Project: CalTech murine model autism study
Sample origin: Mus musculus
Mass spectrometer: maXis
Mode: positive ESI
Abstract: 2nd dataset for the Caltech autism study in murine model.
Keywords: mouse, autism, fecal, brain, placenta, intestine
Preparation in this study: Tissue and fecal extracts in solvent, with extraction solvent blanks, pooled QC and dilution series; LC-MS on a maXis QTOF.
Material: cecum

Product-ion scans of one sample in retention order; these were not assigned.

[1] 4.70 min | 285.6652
{(119.088, 99) (178.095, 149) (183.085, 96) (200.116, 110) (206.114, 183) (215.118, 461) (224.124, 893) (233.129, 920) (242.136, 473) (243.092, 93) (245.143, 163) (251.100, 129) (251.140, 639) (260.147, 1000) (263.150, 246) (272.153, 798) (274.150, 122) (283.167, 99)}

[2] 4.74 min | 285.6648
{(183.086, 141) (200.111, 126) (206.114, 146) (209.122, 110) (215.118, 279) (217.117, 81) (218.126, 104) (224.124, 1000) (233.131, 500) (242.138, 164) (245.143, 112) (251.140, 205) (260.145, 463) (263.150, 195) (271.126, 86) (272.153, 318) (274.159, 517) (283.164, 234)}

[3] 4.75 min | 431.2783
{(109.099, 95) (135.120, 90) (175.151, 101) (186.100, 92) (213.163, 164) (253.193, 132) (273.200, 90) (301.256, 141) (330.128, 105) (355.263, 200) (373.281, 158) (395.298, 113) (411.290, 92) (412.218, 92) (413.256, 84) (429.253, 107) (429.295, 212) (431.279, 1000)}

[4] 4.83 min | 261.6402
{(81.074, 90) (143.087, 104) (189.045, 99) (190.096, 102) (209.093, 76) (213.112, 88) (214.111, 251) (216.123, 90) (222.101, 88) (223.051, 130) (223.118, 175) (232.121, 1000) (235.115, 82) (241.128, 537) (249.124, 76) (250.133, 384) (251.131, 85) (255.043, 82)}

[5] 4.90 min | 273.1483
{(109.102, 193) (159.183, 146) (175.024, 160) (197.112, 174) (200.122, 150) (203.100, 258) (206.117, 141) (210.134, 160) (215.118, 427) (224.124, 1000) (233.128, 188) (235.113, 169) (242.136, 169) (254.134, 160) (254.244, 235) (260.146, 484) (263.148, 244) (269.110, 150)}

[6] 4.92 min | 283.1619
{(119.084, 88) (147.116, 66) (162.137, 66) (185.129, 74) (191.102, 79) (196.107, 94) (199.099, 91) (206.118, 86) (211.118, 72) (215.120, 292) (220.123, 82) (224.124, 1000) (233.131, 633) (242.133, 275) (251.146, 83) (260.146, 137) (272.159, 229) (274.156, 175)}

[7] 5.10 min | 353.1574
{(166.080, 59) (169.094, 75) (188.115, 57) (193.123, 67) (201.985, 61) (239.134, 63) (246.232, 65) (270.163, 63) (274.069, 61) (280.112, 89) (309.120, 57) (320.140, 61) (333.199, 73) (335.236, 67) (337.186, 83) (351.219, 73) (351.259, 138) (353.157, 1000)}

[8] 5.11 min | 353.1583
{(115.053, 52) (133.101, 65) (147.116, 70) (159.111, 59) (161.136, 67) (177.008, 54) (185.140, 63) (191.144, 69) (199.127, 89) (219.103, 50) (257.046, 100) (267.094, 57) (307.139, 52) (332.198, 93) (336.245, 69) (351.132, 52) (351.217, 78) (353.156, 1000)}

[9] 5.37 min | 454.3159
{(93.072, 312) (109.069, 450) (119.084, 312) (133.100, 425) (145.100, 644) (149.136, 438) (173.129, 306) (189.162, 612) (195.138, 319) (199.147, 638) (201.167, 488) (203.179, 319) (417.821, 319) (419.846, 456) (420.847, 356) (429.351, 644) (439.317, 481) (454.310, 1000)}

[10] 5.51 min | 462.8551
{(183.115, 81) (253.194, 137) (271.201, 99) (370.786, 56) (394.314, 61) (409.327, 104) (417.829, 370) (418.332, 96) (426.839, 338) (427.337, 129) (427.842, 140) (435.792, 71) (435.841, 1000) (436.342, 632) (436.841, 106) (437.343, 62) (461.289, 68) (461.344, 61)}

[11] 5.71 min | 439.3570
{(109.104, 171) (118.087, 150) (119.090, 146) (149.099, 271) (159.119, 146) (161.120, 196) (177.164, 242) (193.156, 179) (201.166, 221) (203.179, 167) (215.177, 183) (245.193, 154) (271.801, 175) (330.783, 158) (421.345, 375) (423.357, 217) (437.349, 267) (439.359, 1000)}

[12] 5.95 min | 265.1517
{(97.991, 193) (121.099, 228) (131.975, 327) (157.100, 216) (162.059, 187) (203.130, 187) (205.069, 187) (223.116, 304) (224.123, 351) (233.133, 1000) (235.117, 205) (235.823, 199) (244.123, 263) (245.139, 234) (246.128, 211) (254.130, 275) (255.151, 322) (263.155, 298)}

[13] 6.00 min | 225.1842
{(122.100, 44) (151.044, 50) (158.846, 66) (159.960, 88) (164.983, 75) (177.961, 72) (181.010, 129) (184.947, 63) (198.004, 88) (200.971, 141) (209.187, 78) (215.129, 69) (223.170, 85) (225.187, 1000)}

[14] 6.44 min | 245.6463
{(109.097, 352) (135.119, 362) (157.070, 390) (167.072, 400) (171.083, 371) (178.095, 333) (189.082, 314) (190.092, 314) (201.054, 352) (211.151, 333) (212.136, 333) (216.129, 343) (225.132, 781) (225.261, 324) (233.132, 514) (234.024, 343) (234.142, 1000) (236.125, 476)}

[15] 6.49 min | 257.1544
{(105.071, 223) (171.084, 223) (186.097, 247) (207.053, 211) (215.184, 434) (216.126, 343) (224.125, 506) (225.130, 1000) (233.132, 639) (234.137, 952) (236.105, 289) (237.144, 458) (241.187, 253) (243.086, 253) (243.142, 452) (245.140, 223) (246.149, 614) (255.152, 578)}

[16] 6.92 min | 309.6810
{(107.087, 169) (121.102, 206) (171.068, 185) (239.141, 367) (248.141, 524) (257.146, 242) (259.159, 222) (261.085, 218) (287.166, 238) (288.685, 258) (296.168, 194) (297.178, 250) (298.176, 1000) (298.677, 770) (299.185, 302) (300.185, 339) (301.049, 198) (307.178, 452)}

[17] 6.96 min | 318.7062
{(97.992, 222) (157.103, 110) (161.133, 112) (173.132, 103) (186.097, 112) (230.151, 136) (239.169, 112) (248.163, 123) (257.164, 182) (283.155, 373) (295.167, 308) (301.255, 106) (304.698, 110) (306.173, 182) (307.200, 1000) (307.702, 336) (309.150, 112) (316.201, 301)}

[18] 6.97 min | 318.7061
{(93.072, 112) (121.104, 125) (135.116, 124) (147.115, 119) (239.153, 252) (257.168, 170) (283.152, 322) (287.187, 116) (294.157, 139) (295.163, 208) (295.690, 233) (298.195, 116) (306.172, 343) (307.199, 1000) (307.699, 214) (308.200, 142) (316.208, 381) (316.705, 94)}

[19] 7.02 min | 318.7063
{(81.068, 102) (97.991, 98) (109.100, 111) (141.053, 102) (161.047, 143) (174.080, 121) (208.127, 126) (233.157, 132) (239.154, 113) (248.164, 165) (257.168, 247) (259.140, 104) (266.167, 308) (286.689, 174) (307.197, 1000) (307.694, 250) (316.201, 210) (316.704, 230)}

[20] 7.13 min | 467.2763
{(151.146, 190) (155.010, 1000) (173.020, 737) (183.046, 127) (189.098, 180) (189.127, 190) (229.043, 780) (247.057, 373) (261.102, 120) (299.260, 140) (327.160, 113) (393.228, 200) (408.350, 140) (415.038, 113) (429.330, 123) (464.257, 160) (465.206, 127) (467.281, 917)}

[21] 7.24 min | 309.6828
{(141.021, 235) (177.166, 271) (186.979, 158) (195.085, 154) (226.147, 217) (239.136, 222) (248.145, 285) (257.144, 1000) (266.154, 923) (267.162, 172) (275.156, 371) (278.163, 226) (279.093, 235) (291.101, 167) (298.184, 235) (299.110, 163) (299.699, 177) (300.190, 253)}

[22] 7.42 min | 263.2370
{(81.070, 83) (95.087, 143) (99.081, 86) (109.101, 98) (111.081, 48) (123.119, 80) (133.100, 65) (143.009, 152) (147.113, 65) (149.129, 68) (175.007, 54) (175.148, 74) (215.094, 92) (243.106, 92) (245.151, 65) (245.225, 62) (246.219, 89) (263.240, 1000)}

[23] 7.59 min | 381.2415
{(76.048, 39) (97.098, 35) (113.001, 166) (169.025, 1000) (207.085, 38) (225.056, 41) (269.244, 105) (276.201, 36) (318.861, 36) (320.195, 38) (324.128, 36) (334.110, 46) (337.198, 80) (355.221, 115) (359.249, 39) (373.235, 48) (379.270, 52) (381.246, 97)}

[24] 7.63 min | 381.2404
{(83.088, 84) (97.098, 43) (99.118, 74) (113.000, 563) (125.130, 77) (169.025, 1000) (170.027, 64) (193.192, 50) (194.120, 45) (215.031, 50) (251.235, 72) (269.243, 255) (270.252, 83) (317.699, 55) (333.206, 59) (359.220, 55) (379.157, 48) (379.329, 53)}

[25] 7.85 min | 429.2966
{(94.983, 66) (139.112, 56) (149.096, 93) (169.032, 107) (177.126, 56) (186.969, 64) (187.158, 58) (231.155, 56) (239.204, 62) (260.196, 58) (303.137, 76) (387.115, 80) (397.741, 64) (410.270, 60) (411.298, 64) (427.279, 58) (427.353, 74) (429.298, 1000)}

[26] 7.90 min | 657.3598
{(98.985, 99) (109.025, 71) (127.041, 67) (140.997, 57) (145.055, 53) (155.008, 59) (171.005, 76) (173.019, 287) (183.005, 52) (207.005, 302) (225.016, 120) (243.029, 160) (281.043, 225) (317.063, 1000) (318.070, 93) (383.203, 84) (511.273, 54) (565.318, 93)}

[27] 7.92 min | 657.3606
{(87.044, 50) (98.985, 119) (109.029, 114) (155.011, 75) (171.007, 58) (183.005, 99) (207.007, 235) (240.119, 53) (243.026, 102) (281.042, 124) (282.048, 67) (317.015, 54) (317.063, 1000) (318.060, 69) (319.066, 58) (363.184, 53) (497.235, 66) (565.316, 169)}

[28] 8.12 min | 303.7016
{(97.993, 80) (121.098, 81) (143.038, 87) (147.119, 78) (161.047, 127) (171.113, 140) (179.057, 83) (201.165, 97) (242.162, 96) (251.157, 103) (260.174, 108) (280.688, 195) (281.688, 106) (289.689, 182) (292.191, 1000) (292.692, 729) (301.205, 115) (303.697, 103)}

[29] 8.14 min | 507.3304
{(123.120, 27) (145.086, 72) (243.122, 24) (455.348, 24) (464.845, 31) (467.288, 27) (467.349, 179) (468.352, 51) (473.349, 119) (473.848, 47) (474.351, 25) (482.356, 81) (482.849, 33) (485.355, 33) (486.354, 24) (493.301, 33) (505.364, 23) (507.329, 1000)}

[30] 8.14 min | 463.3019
{(151.078, 17) (154.941, 18) (161.064, 17) (169.066, 18) (180.078, 16) (183.043, 18) (186.086, 35) (188.141, 19) (191.097, 16) (285.204, 18) (314.897, 17) (317.241, 30) (323.219, 18) (404.986, 17) (417.263, 17) (424.303, 17) (427.349, 31) (463.301, 1000)}

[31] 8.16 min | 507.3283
{(145.085, 84) (323.260, 25) (455.852, 27) (467.287, 28) (467.349, 272) (468.342, 65) (472.342, 43) (473.358, 23) (473.843, 35) (479.326, 35) (482.355, 44) (482.858, 33) (483.353, 28) (485.357, 54) (494.361, 28) (501.322, 26) (505.377, 28) (507.328, 1000)}

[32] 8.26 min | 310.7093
{(97.992, 136) (121.102, 55) (133.104, 51) (147.114, 60) (231.156, 124) (240.162, 571) (249.168, 152) (266.151, 65) (287.693, 47) (292.263, 161) (296.704, 81) (297.190, 48) (299.202, 1000) (299.704, 346) (300.205, 90) (308.206, 361) (308.713, 88) (310.706, 86)}

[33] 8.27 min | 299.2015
{(97.992, 358) (113.959, 225) (139.020, 174) (149.131, 257) (211.212, 216) (218.117, 271) (220.153, 174) (231.156, 519) (231.267, 211) (240.161, 766) (249.173, 546) (251.170, 202) (254.127, 183) (258.176, 248) (263.238, 179) (288.192, 358) (290.701, 289) (299.198, 1000)}

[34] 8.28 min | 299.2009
{(121.103, 138) (123.113, 146) (150.085, 125) (191.073, 125) (201.026, 121) (207.143, 138) (211.141, 121) (231.159, 522) (233.182, 142) (240.166, 883) (249.167, 348) (249.927, 121) (254.255, 138) (258.176, 125) (263.138, 178) (287.692, 283) (288.192, 170) (299.200, 1000)}

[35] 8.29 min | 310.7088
{(81.070, 71) (97.992, 91) (116.003, 64) (145.099, 55) (175.147, 63) (205.151, 53) (211.143, 56) (231.158, 201) (240.163, 693) (249.170, 223) (287.696, 127) (296.696, 84) (299.165, 79) (299.201, 1000) (299.702, 452) (300.207, 93) (308.205, 236) (308.711, 112)}

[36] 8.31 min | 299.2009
{(97.992, 312) (107.085, 213) (111.083, 168) (113.967, 243) (154.990, 218) (158.038, 183) (175.147, 203) (176.103, 183) (239.726, 198) (240.093, 228) (240.164, 1000) (249.169, 505) (255.223, 173) (258.173, 218) (267.168, 198) (277.000, 218) (287.690, 485) (288.195, 307)}

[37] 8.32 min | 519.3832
{(441.374, 360) (471.216, 168) (479.310, 207) (481.358, 482) (487.362, 892) (487.835, 174) (487.868, 330) (488.370, 170) (496.367, 1000) (496.867, 363) (497.338, 159) (497.372, 206) (498.869, 377) (499.373, 385) (503.339, 199) (507.871, 234) (508.375, 188) (517.296, 709)}

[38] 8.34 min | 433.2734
{(81.069, 197) (89.115, 100) (109.097, 97) (113.002, 1000) (121.102, 236) (123.039, 100) (133.098, 94) (149.131, 185) (168.925, 114) (169.025, 900) (187.038, 222) (247.063, 97) (247.239, 863) (248.245, 171) (306.713, 94) (412.045, 94) (413.346, 219) (431.136, 94)}

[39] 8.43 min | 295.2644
{(81.036, 55) (139.075, 87) (140.084, 68) (169.061, 74) (206.829, 63) (207.022, 63) (214.898, 60) (220.145, 74) (225.188, 128) (245.066, 71) (251.098, 71) (261.222, 60) (270.986, 82) (275.129, 60) (277.217, 60) (291.171, 66) (293.202, 76) (295.266, 1000)}

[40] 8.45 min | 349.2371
{(102.968, 92) (123.042, 87) (149.009, 155) (151.097, 111) (157.155, 116) (174.988, 111) (210.917, 121) (223.093, 116) (271.084, 126) (274.915, 145) (288.958, 106) (307.105, 213) (308.685, 155) (309.202, 150) (316.113, 145) (347.071, 116) (347.226, 101) (349.240, 1000)}

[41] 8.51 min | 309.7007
{(83.086, 75) (149.130, 69) (175.147, 52) (230.150, 109) (239.127, 58) (239.156, 252) (248.160, 240) (257.164, 150) (266.171, 83) (270.316, 74) (286.687, 163) (295.686, 72) (298.107, 53) (298.191, 1000) (298.694, 359) (299.203, 68) (307.197, 328) (307.704, 98)}

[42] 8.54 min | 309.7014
{(83.087, 86) (149.130, 83) (230.149, 217) (239.155, 622) (248.161, 391) (257.172, 123) (266.172, 134) (270.313, 80) (286.683, 180) (287.184, 77) (295.690, 132) (298.192, 1000) (298.694, 612) (299.208, 95) (307.199, 279) (307.704, 131) (308.199, 98) (309.703, 88)}

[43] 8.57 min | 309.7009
{(116.001, 55) (147.116, 48) (230.157, 72) (239.128, 51) (239.159, 199) (248.161, 213) (257.164, 53) (285.224, 52) (286.684, 200) (287.181, 58) (297.195, 58) (297.690, 59) (298.194, 1000) (298.693, 246) (299.197, 109) (300.189, 49) (307.197, 425) (307.698, 99)}

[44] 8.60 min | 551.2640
{(95.085, 59) (115.970, 59) (178.073, 74) (249.014, 88) (299.256, 74) (313.274, 83) (377.161, 76) (407.223, 86) (408.234, 76) (419.153, 77) (423.255, 81) (489.253, 59) (496.281, 90) (523.270, 158) (524.275, 166) (528.567, 81) (531.298, 86) (551.264, 1000)}

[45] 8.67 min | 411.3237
{(80.952, 62) (131.088, 87) (134.043, 87) (147.121, 62) (165.134, 64) (173.134, 90) (175.111, 99) (175.157, 87) (203.136, 106) (267.105, 62) (285.137, 67) (298.285, 67) (306.283, 64) (313.267, 85) (364.112, 76) (378.087, 76) (409.349, 97) (411.321, 1000)}

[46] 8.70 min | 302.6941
{(91.038, 126) (135.113, 138) (161.046, 192) (202.079, 123) (203.175, 126) (250.151, 215) (257.179, 188) (259.170, 192) (260.175, 207) (262.001, 115) (280.182, 123) (280.706, 169) (291.142, 184) (291.186, 1000) (291.688, 468) (292.184, 188) (293.902, 123) (300.698, 238)}

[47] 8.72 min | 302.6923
{(97.027, 122) (109.103, 83) (161.017, 89) (173.137, 86) (187.039, 151) (244.003, 107) (252.089, 83) (253.165, 95) (256.999, 92) (257.180, 116) (275.154, 89) (280.184, 187) (286.220, 98) (291.186, 1000) (291.689, 567) (300.193, 318) (301.140, 134) (302.689, 107)}

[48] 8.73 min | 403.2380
{(175.102, 59) (187.101, 87) (188.104, 84) (202.080, 58) (202.123, 89) (203.123, 71) (205.073, 49) (213.117, 71) (228.143, 107) (241.189, 49) (317.164, 61) (320.142, 56) (329.153, 68) (333.156, 99) (359.168, 122) (370.130, 51) (373.195, 129) (403.239, 1000)}

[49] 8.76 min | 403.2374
{(172.075, 34) (174.091, 87) (176.107, 28) (188.108, 133) (189.109, 44) (199.085, 38) (202.124, 113) (213.114, 28) (214.119, 46) (216.139, 47) (228.140, 120) (319.142, 28) (345.161, 47) (373.193, 93) (374.202, 31) (387.206, 39) (388.215, 56) (403.239, 1000)}

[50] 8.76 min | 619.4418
{(140.070, 19) (194.058, 21) (238.195, 20) (248.981, 20) (259.964, 19) (265.199, 20) (300.860, 22) (364.095, 20) (478.013, 27) (480.352, 29) (484.180, 22) (549.761, 25) (559.302, 29) (579.462, 30) (589.060, 23) (601.443, 22) (617.371, 37) (619.439, 1000)}

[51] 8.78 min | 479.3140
{(83.066, 73) (83.083, 63) (123.038, 54) (123.115, 50) (207.088, 83) (220.012, 54) (227.118, 61) (230.013, 58) (287.208, 98) (327.198, 56) (332.185, 58) (365.276, 56) (379.211, 52) (428.354, 69) (439.337, 71) (459.324, 61) (461.353, 81) (479.312, 1000)}

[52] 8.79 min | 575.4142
{(145.071, 54) (234.012, 37) (242.290, 46) (265.109, 40) (284.149, 36) (295.147, 38) (366.225, 36) (394.883, 37) (419.719, 37) (422.252, 35) (433.243, 35) (445.176, 37) (447.211, 56) (507.233, 42) (535.273, 268) (559.765, 36) (564.750, 38) (575.414, 1000)}

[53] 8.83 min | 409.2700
{(84.046, 60) (97.104, 85) (111.114, 109) (113.000, 386) (167.082, 66) (169.025, 1000) (170.027, 105) (183.037, 58) (200.048, 64) (204.075, 58) (220.921, 76) (277.209, 68) (297.279, 66) (309.236, 70) (353.218, 81) (367.265, 132) (397.225, 64) (409.269, 159)}

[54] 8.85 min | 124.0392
{(113.947, 50) (124.039, 1000)}

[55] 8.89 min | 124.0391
{(88.136, 16) (124.038, 1000)}

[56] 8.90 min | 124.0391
{(78.033, 68) (124.038, 1000)}

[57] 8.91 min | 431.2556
{(91.058, 75) (121.095, 68) (134.980, 87) (191.008, 102) (197.008, 77) (217.239, 82) (245.203, 77) (305.200, 77) (317.295, 68) (371.250, 75) (392.250, 65) (393.760, 65) (401.227, 80) (402.043, 77) (409.154, 80) (429.277, 68) (429.313, 70) (431.253, 1000)}

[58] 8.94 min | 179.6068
{(131.083, 104) (135.118, 108) (140.085, 78) (161.132, 82) (168.097, 1000) (177.023, 212) (177.103, 541)}

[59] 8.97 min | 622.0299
{(103.043, 90) (157.099, 76) (289.938, 87) (306.939, 78) (323.194, 144) (336.196, 92) (341.168, 106) (341.194, 257) (347.215, 104) (393.968, 80) (463.221, 106) (475.990, 139) (493.220, 73) (536.980, 80) (558.012, 141) (619.380, 101) (619.436, 196) (622.030, 1000)}

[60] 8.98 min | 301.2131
{(95.085, 180) (151.038, 79) (175.043, 79) (188.044, 86) (189.127, 112) (232.153, 151) (233.008, 79) (239.047, 90) (243.755, 97) (256.144, 108) (259.970, 76) (262.151, 101) (270.996, 90) (272.294, 281) (278.067, 90) (282.252, 83) (296.703, 115) (301.216, 1000)}

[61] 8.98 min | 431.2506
{(97.101, 77) (125.097, 90) (134.984, 77) (151.085, 119) (158.110, 77) (169.017, 80) (176.088, 77) (191.001, 87) (203.110, 116) (286.181, 84) (348.062, 87) (356.202, 77) (383.285, 84) (390.221, 80) (399.271, 90) (413.334, 77) (429.286, 116) (431.251, 1000)}

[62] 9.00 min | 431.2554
{(125.059, 60) (135.000, 60) (151.075, 634) (152.080, 163) (153.081, 91) (161.130, 86) (174.140, 88) (190.090, 66) (190.167, 75) (190.954, 55) (260.113, 79) (292.933, 82) (301.293, 66) (388.979, 75) (414.352, 68) (415.364, 66) (429.299, 64) (431.255, 1000)}

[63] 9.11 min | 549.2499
{(97.103, 68) (131.069, 402) (267.059, 83) (289.075, 46) (345.147, 46) (419.219, 45) (433.203, 79) (433.322, 42) (447.209, 46) (461.200, 57) (492.290, 45) (495.304, 52) (521.254, 142) (522.247, 49) (527.007, 64) (533.329, 120) (535.026, 43) (549.251, 1000)}

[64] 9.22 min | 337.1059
{(149.014, 99) (169.100, 113) (181.070, 92) (189.150, 88) (200.115, 81) (203.894, 102) (211.248, 99) (285.180, 81) (288.882, 88) (291.886, 95) (294.186, 117) (295.044, 88) (303.306, 85) (317.250, 92) (319.141, 106) (326.872, 95) (335.258, 297) (337.105, 1000)}

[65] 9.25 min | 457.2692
{(147.121, 95) (163.155, 84) (196.084, 76) (203.178, 188) (204.981, 76) (219.178, 76) (261.213, 73) (264.716, 90) (357.720, 95) (363.284, 95) (398.288, 92) (411.364, 246) (428.979, 87) (439.281, 95) (439.361, 274) (441.346, 78) (455.289, 76) (457.270, 1000)}

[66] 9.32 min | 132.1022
{(86.098, 1000) (87.102, 146) (97.008, 127) (99.876, 50) (115.963, 86) (116.035, 105) (119.017, 73) (121.020, 159) (121.962, 91) (132.104, 677)}

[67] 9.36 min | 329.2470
{(95.089, 151) (146.108, 203) (147.117, 130) (149.128, 147) (159.103, 130) (163.113, 156) (173.138, 130) (175.153, 169) (186.103, 130) (187.109, 190) (189.050, 151) (219.138, 294) (245.137, 130) (267.209, 151) (311.231, 190) (317.189, 151) (327.264, 195) (329.244, 1000)}

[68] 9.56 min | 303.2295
{(81.069, 22) (91.051, 36) (95.089, 46) (110.976, 22) (117.998, 29) (187.114, 36) (231.087, 36) (242.996, 40) (247.053, 39) (259.243, 28) (261.142, 38) (287.186, 50) (290.215, 25) (291.182, 42) (301.133, 36) (301.274, 45) (303.228, 1000)}

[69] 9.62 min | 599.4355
{(114.961, 34) (133.976, 33) (136.931, 36) (167.072, 38) (175.149, 40) (199.103, 32) (225.095, 32) (271.174, 48) (319.197, 114) (337.090, 36) (337.205, 1000) (338.207, 189) (339.209, 101) (355.128, 40) (355.214, 283) (429.205, 32) (574.519, 45) (599.433, 122)}

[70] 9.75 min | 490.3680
{(119.086, 144) (121.089, 101) (147.120, 88) (218.195, 76) (287.037, 86) (341.316, 128) (343.194, 93) (352.293, 78) (427.358, 169) (428.358, 166) (449.342, 383) (450.335, 186) (467.350, 1000) (467.946, 78) (468.352, 159) (469.359, 88) (485.859, 96) (487.396, 88)}

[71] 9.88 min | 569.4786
{(95.083, 136) (175.151, 292) (193.195, 189) (217.187, 206) (235.210, 346) (245.220, 165) (253.216, 1000) (254.226, 136) (263.240, 156) (271.229, 235) (272.231, 375) (281.246, 202) (283.258, 156) (299.258, 317) (300.262, 189) (486.816, 140) (529.227, 177) (569.482, 317)}

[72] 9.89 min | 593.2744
{(117.090, 32) (419.232, 22) (431.189, 37) (432.198, 25) (433.238, 27) (446.207, 30) (447.223, 50) (460.223, 52) (461.232, 60) (463.261, 23) (505.232, 55) (507.237, 36) (509.255, 19) (533.256, 100) (534.258, 49) (591.361, 19) (591.462, 181) (593.278, 1000)}

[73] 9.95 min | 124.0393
{(123.055, 112) (124.040, 1000) (124.088, 154)}

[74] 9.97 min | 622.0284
{(174.138, 152) (202.978, 148) (207.143, 157) (265.078, 117) (269.061, 130) (311.941, 121) (372.253, 117) (388.999, 130) (415.065, 126) (419.021, 117) (425.399, 152) (429.311, 184) (456.010, 197) (500.003, 139) (573.375, 121) (583.411, 121) (619.360, 193) (622.029, 1000)}
